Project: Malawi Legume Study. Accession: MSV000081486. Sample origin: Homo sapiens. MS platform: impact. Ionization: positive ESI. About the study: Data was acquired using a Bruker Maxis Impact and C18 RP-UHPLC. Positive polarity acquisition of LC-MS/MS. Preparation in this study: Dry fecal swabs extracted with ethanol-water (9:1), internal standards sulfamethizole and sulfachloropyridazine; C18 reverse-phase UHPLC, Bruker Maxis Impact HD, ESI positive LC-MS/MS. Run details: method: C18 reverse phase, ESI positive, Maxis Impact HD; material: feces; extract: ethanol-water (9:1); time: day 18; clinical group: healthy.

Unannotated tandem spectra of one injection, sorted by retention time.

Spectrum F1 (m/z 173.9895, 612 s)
(120.0561, 61) (130.0620, 70) (136.0978, 39) (158.0722, 43) (173.9857, 100)

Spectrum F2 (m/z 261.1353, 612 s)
(90.9766, 100) (126.0289, 69) (136.0867, 26) (175.0965, 26) (189.0665, 33) (191.9783, 30) (202.0995, 23) (208.1016, 30) (219.1755, 19) (220.1392, 32) (242.1646, 35) (246.1550, 28)

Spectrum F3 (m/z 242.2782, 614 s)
(81.0433, 27) (86.9926, 38) (90.9783, 67) (101.0757, 24) (127.0735, 34) (147.0938, 24) (173.9838, 20) (181.0702, 23) (195.9698, 100) (201.1335, 25) (214.0654, 26)

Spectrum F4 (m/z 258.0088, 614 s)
(87.9768, 26) (90.9764, 100) (104.0029, 11) (105.0028, 12) (109.0659, 10) (115.0509, 8) (122.0953, 12) (163.1261, 10) (190.0156, 22) (190.9692, 13) (191.0161, 13) (208.9207, 9) (215.0781, 9) (216.0977, 10)

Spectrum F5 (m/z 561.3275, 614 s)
(158.9643, 7) (170.0362, 7) (191.0839, 8) (195.0979, 6) (226.9461, 11) (256.9663, 9) (368.9986, 7) (516.3233, 7) (541.3756, 6) (542.5467, 6) (558.9103, 6) (559.3840, 93) (559.5184, 100) (561.3267, 80)

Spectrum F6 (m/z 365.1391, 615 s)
(90.9761, 16) (97.0506, 4) (158.9637, 14) (207.1362, 3) (216.9280, 3) (226.9521, 21) (240.9637, 3) (305.1270, 4) (309.1784, 4) (319.0358, 5) (339.1487, 4) (363.1488, 6) (363.1856, 5) (365.1351, 100)

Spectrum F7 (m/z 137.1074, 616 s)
(121.0863, 12) (137.1074, 100)

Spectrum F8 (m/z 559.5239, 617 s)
(90.9770, 8) (101.0692, 10) (123.0402, 7) (210.9624, 6) (226.9508, 9) (296.9013, 7) (323.9531, 6) (337.1116, 8) (352.9030, 7) (515.3220, 24) (516.3113, 11) (557.2749, 8) (557.3759, 7) (559.5176, 100)

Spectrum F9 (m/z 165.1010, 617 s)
(79.0555, 3) (83.0600, 19) (84.0448, 4) (84.0574, 5) (107.0581, 5) (124.0578, 5) (124.0869, 100) (125.0740, 8) (138.1300, 3) (148.0896, 20) (149.0678, 5) (149.0927, 4)

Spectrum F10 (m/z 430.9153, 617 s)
(87.9771, 7) (90.9786, 26) (123.0781, 8) (139.9244, 9) (147.0037, 8) (158.9642, 22) (226.9514, 100) (240.9591, 8) (295.8955, 7) (361.1937, 8) (362.9293, 9) (428.2347, 16) (428.2999, 10) (429.2925, 39)

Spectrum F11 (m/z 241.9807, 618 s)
(85.1009, 22) (107.9643, 100) (113.0558, 27) (147.0944, 17) (158.0960, 37) (158.9670, 19) (173.0860, 22) (173.9895, 28) (174.9337, 29) (185.0147, 28) (195.9698, 26)

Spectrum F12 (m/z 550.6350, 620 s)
(87.0453, 8) (162.9828, 6) (168.0348, 5) (256.1225, 5) (298.1767, 7) (299.3616, 6) (329.1634, 5) (332.2241, 5) (338.9653, 5) (389.1691, 5) (420.1880, 5) (483.2740, 5) (548.4178, 5) (550.6292, 100)

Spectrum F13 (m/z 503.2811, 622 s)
(90.9782, 9) (148.0107, 8) (163.0039, 8) (226.9480, 18) (234.0186, 8) (243.1054, 11) (263.0886, 9) (298.9752, 12) (370.0296, 9) (405.1917, 13) (457.2792, 16) (501.2690, 18) (501.3515, 18) (503.2819, 100)

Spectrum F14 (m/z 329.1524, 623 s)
(90.9796, 36) (126.0256, 40) (139.0755, 39) (148.0139, 55) (158.9667, 63) (165.0465, 41) (169.9847, 45) (183.0696, 37) (195.0506, 40) (270.2826, 37) (283.1532, 100) (286.1959, 51) (327.2487, 48) (327.3808, 73)

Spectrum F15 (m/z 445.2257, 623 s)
(90.9752, 6) (106.9506, 5) (140.0381, 7) (176.0442, 5) (195.9752, 6) (199.1250, 5) (230.9941, 9) (315.1802, 5) (331.9426, 8) (389.1864, 6) (443.2421, 14) (443.2614, 15) (443.3331, 100) (443.4176, 5)

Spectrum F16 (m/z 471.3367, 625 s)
(101.0703, 6) (170.0283, 5) (193.1213, 4) (200.9535, 5) (209.0728, 4) (269.9939, 3) (337.1002, 4) (409.3130, 4) (439.4725, 4) (468.4410, 3) (469.2806, 4) (469.3570, 4) (469.3880, 4) (471.3303, 100)

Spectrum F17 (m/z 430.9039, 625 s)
(87.9816, 7) (90.9758, 28) (95.0421, 8) (101.0705, 12) (150.0793, 10) (158.9634, 31) (226.9509, 100) (227.9546, 11) (237.2971, 8) (263.9580, 7) (291.1517, 7) (362.2524, 8) (428.3071, 38) (429.2816, 57)

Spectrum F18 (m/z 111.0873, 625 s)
(97.0111, 41) (109.0759, 100)

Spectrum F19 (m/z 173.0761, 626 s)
(87.9754, 4) (130.0638, 19) (158.0948, 5) (173.0790, 100)

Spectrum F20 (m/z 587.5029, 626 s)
(132.9854, 8) (169.0325, 7) (177.1234, 9) (191.0171, 7) (195.9711, 9) (226.9540, 11) (352.8995, 15) (355.0719, 8) (368.9519, 9) (383.1966, 7) (494.8986, 19) (584.3547, 9) (584.3963, 10) (587.5071, 100)

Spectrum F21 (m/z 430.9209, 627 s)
(90.9768, 15) (126.9807, 6) (158.9634, 23) (160.9751, 6) (190.1204, 6) (219.0125, 5) (226.9518, 100) (259.0031, 5) (260.9784, 6) (294.9323, 6) (315.9575, 6) (428.3096, 21) (429.2136, 7) (429.2867, 44)

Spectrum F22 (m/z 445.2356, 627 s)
(87.0470, 5) (87.9796, 5) (159.0244, 5) (169.9961, 6) (195.9677, 9) (235.9588, 6) (243.9401, 7) (311.0423, 5) (331.9464, 8) (399.2326, 11) (443.2195, 7) (443.3021, 22) (443.3387, 52) (445.2400, 100)

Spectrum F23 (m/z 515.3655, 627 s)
(104.0110, 41) (107.9691, 44) (147.0156, 64) (195.9708, 86) (245.1202, 35) (256.2551, 40) (283.7111, 40) (303.1595, 55) (331.9473, 59) (381.0811, 34) (413.2511, 41) (512.5078, 52) (513.2247, 35) (513.2654, 100)

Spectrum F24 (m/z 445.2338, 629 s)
(101.0717, 10) (147.0181, 13) (195.9668, 24) (213.9805, 18) (226.9510, 16) (235.1326, 14) (255.0693, 11) (263.9567, 23) (309.1360, 13) (374.0953, 11) (389.1664, 13) (443.2325, 17) (443.2959, 46) (443.3353, 100)

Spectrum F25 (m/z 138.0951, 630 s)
(82.0646, 100) (98.0715, 81) (121.0824, 100) (123.0762, 59)

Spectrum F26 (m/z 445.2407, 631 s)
(87.9763, 14) (90.9769, 7) (179.0684, 4) (191.0665, 5) (226.9518, 8) (258.9920, 5) (263.9644, 13) (303.1894, 4) (305.1323, 4) (331.9437, 7) (361.1565, 5) (443.2261, 9) (443.3343, 49) (445.2386, 100)
